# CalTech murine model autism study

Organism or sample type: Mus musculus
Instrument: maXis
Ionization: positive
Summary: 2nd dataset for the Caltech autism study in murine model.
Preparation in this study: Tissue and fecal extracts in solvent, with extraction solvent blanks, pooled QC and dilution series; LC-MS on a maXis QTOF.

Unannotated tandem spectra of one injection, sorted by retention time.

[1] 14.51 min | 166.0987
{"MZ": [120.965,124.086,125.082,126.102,136.946,147.090,148.087,149.023,149.049,166.100], "rel": [99,848,279,77,40,51,99,118,92,999]}

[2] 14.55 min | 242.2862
{"MZ": [85.103,106.946,107.967,125.134,162.070,174.909,175.037,175.955,200.072,202.119,242.288], "rel": [122,122,73,122,119,88,134,69,54,96,999]}

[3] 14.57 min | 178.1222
{"MZ": [98.082,119.052,136.091,178.125], "rel": [36,177,97,999]}

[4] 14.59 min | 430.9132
{"MZ": [90.977,155.067,158.963,184.889,225.036,226.817,226.951,228.962,267.071,362.920,365.127,393.293,399.856,429.207,429.273,429.315,429.352], "rel": [83,45,292,41,55,56,999,51,45,55,45,46,41,41,83,106,45]}

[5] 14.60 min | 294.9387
{"MZ": [90.977,102.072,123.044,147.074,158.962,160.964,190.016,226.951,227.103,227.918,228.951,247.968,248.970,252.134,254.137,293.129,293.178], "rel": [556,83,71,98,862,56,54,999,92,113,101,71,51,95,164,196,65]}

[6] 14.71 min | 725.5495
{"MZ": [86.097,146.981,184.075,226.952,266.285,338.277,339.293,361.274,362.284,363.296,364.254,542.493,543.499,544.516,583.493,585.519,586.525,587.533,666.487,667.493,668.492,725.554], "rel": [64,318,327,126,86,60,129,260,69,131,91,270,93,98,93,99,82,131,297,107,102,999]}

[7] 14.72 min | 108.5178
{"MZ": [80.943,86.005,87.009,88.004,89.009,97.010,98.014,98.053,98.950,106.017], "rel": [98,113,187,285,153,551,999,157,374,241]}

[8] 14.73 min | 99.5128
{"MZ": [74.939,79.000,87.005,88.005,89.006,90.947,92.950,97.010,98.007], "rel": [47,52,49,438,41,43,61,999,228]}

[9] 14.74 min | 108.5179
{"MZ": [85.009,89.008,95.014,96.996,97.013,98.014], "rel": [53,68,69,57,72,999]}

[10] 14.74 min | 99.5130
{"MZ": [78.998,87.005,88.006,89.003,97.010,98.009], "rel": [46,46,371,107,999,153]}

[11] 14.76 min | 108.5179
{"MZ": [86.006,87.004,88.005,89.014,95.014,96.010,97.010,98.014,106.015], "rel": [110,165,41,41,56,69,54,999,44]}

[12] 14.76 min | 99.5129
{"MZ": [74.938,79.000,87.005,88.004,89.004,96.010,97.011,98.008], "rel": [47,52,114,378,189,61,999,262]}

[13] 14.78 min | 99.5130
{"MZ": [87.006,88.005,89.003,96.011,97.010,98.009], "rel": [168,404,74,49,999,237]}

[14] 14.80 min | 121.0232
{"MZ": [77.944,79.018,79.996,88.024,96.941,97.011,97.030,100.016,104.953,106.019,109.021,110.019,111.020,111.967,113.016,113.967,114.981,115.981,116.971,118.022,118.967,119.008], "rel": [195,189,161,155,310,649,189,184,155,207,999,201,270,390,166,270,287,161,482,729,677,161]}

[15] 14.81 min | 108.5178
{"MZ": [78.015,86.007,87.004,95.010,96.009,97.011,98.014,99.948,105.000,105.013,107.017], "rel": [157,134,386,107,407,104,999,47,75,43,73]}

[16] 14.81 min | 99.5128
{"MZ": [79.000,87.005,88.005,89.002,96.010,97.010,98.008], "rel": [59,121,344,103,55,999,332]}

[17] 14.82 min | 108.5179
{"MZ": [77.001,78.013,86.008,87.005,90.948,95.013,96.010,97.012,98.014,99.948,104.018,105.001,105.016,106.013,107.017], "rel": [65,120,150,887,60,178,438,67,999,46,62,45,83,57,71]}

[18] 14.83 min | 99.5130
{"MZ": [79.001,87.005,88.005,89.002,90.948,96.009,97.010,98.007], "rel": [56,329,468,81,51,264,999,211]}

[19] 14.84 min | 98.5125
{"MZ": [78.000,86.006,87.005,88.006,90.948,96.010,97.010], "rel": [87,68,999,207,51,672,336]}

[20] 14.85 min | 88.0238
{"MZ": [74.942,77.003,77.998,86.007], "rel": [59,40,101,999]}

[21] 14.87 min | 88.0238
{"MZ": [86.007], "rel": [999]}

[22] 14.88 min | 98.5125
{"MZ": [78.000,86.007,87.005,88.005,90.948,95.012,96.010,97.011], "rel": [49,56,999,40,60,40,874,99]}

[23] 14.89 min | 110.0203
{"MZ": [77.999,86.008,87.005,95.012,96.010,97.010,98.014,99.013,99.948,105.015,108.019], "rel": [99,77,999,42,708,49,67,327,69,68,47]}

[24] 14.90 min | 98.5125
{"MZ": [78.000,86.007,87.005,90.948,95.011,96.010,97.010], "rel": [77,50,951,55,58,999,73]}

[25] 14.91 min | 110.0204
{"MZ": [77.999,86.007,87.005,95.012,96.010,97.010,98.014,99.013,99.949,105.015], "rel": [105,40,999,54,599,46,60,286,58,78]}

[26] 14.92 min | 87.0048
{"MZ": [86.010,86.964,87.005,87.094], "rel": [44,52,999,46]}

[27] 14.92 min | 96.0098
{"MZ": [81.035,87.006,87.908,90.951,96.010], "rel": [370,999,276,448,853]}

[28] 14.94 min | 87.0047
{"MZ": [77.002,78.016,87.004], "rel": [48,35,999]}

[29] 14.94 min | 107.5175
{"MZ": [79.021,86.007,87.006,88.951,90.949,94.008,95.013,95.031,97.954,97.987,99.937,104.017,105.000,105.997], "rel": [256,999,212,158,279,95,362,103,218,370,112,92,238,439]}

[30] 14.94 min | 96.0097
{"MZ": [77.004,79.021,81.033,86.006,86.947,87.005,87.910,89.941,90.948,93.021,94.011,96.010], "rel": [174,347,116,999,189,641,184,168,536,200,431,831]}
